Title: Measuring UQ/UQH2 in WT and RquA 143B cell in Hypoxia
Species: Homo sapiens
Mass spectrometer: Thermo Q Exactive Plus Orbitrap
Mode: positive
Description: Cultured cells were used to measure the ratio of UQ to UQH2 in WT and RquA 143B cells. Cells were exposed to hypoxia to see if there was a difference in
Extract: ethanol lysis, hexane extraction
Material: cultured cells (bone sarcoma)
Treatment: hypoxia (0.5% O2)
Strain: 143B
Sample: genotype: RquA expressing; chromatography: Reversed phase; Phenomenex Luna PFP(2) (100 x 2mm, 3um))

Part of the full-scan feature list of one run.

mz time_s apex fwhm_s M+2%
781.574 216 1.3e5 17 -
706.436 216 7.4e4 2 -
888.548 216 5.7e4 2 -
788.498 216 4.6e4 1 -
751.549 216 4.6e4 4 -
740.550 216 6.7e4 12 -
777.658 216 5.7e4 8 -
805.564 216 5.4e4 4 -
761.303 216 4.8e4 2 -
859.590 216 3.5e4 5 -
730.557 216 1.3e5 10 -
613.524 216 8.4e4 6 -
730.565 216 1.2e5 1 -
703.480 216 1.3e5 2 -
835.624 216 7.1e4 1 -
760.877 216 5.5e4 2 -
902.569 216 4.5e4 8 -
786.299 216 3.8e4 1 -
732.827 216 3.8e4 3 -
842.682 216 1.1e5 7 -
887.563 216 9.6e4 11 -
805.552 217 5.9e4 2 -
732.341 217 5.3e4 3 -
819.600 217 4.2e4 1 -
847.643 217 4.0e4 7 -
872.704 217 3.8e4 6 -
732.453 217 9.1e4 2 -
613.617 217 1.3e5 6 -
835.605 217 7.1e4 1 -
888.563 217 4.3e4 1 -
863.655 217 7.5e4 1 -
819.611 217 4.3e4 4 -
788.313 217 5.0e4 7 -
777.541 218 9.8e4 1 -
761.302 218 4.4e4 1 -
840.643 218 1.3e5 2 -
786.300 218 4.2e4 3 -
844.536 218 3.4e4 9 -
818.710 218 4.3e4 1 -
650.474 218 5.8e4 18 -
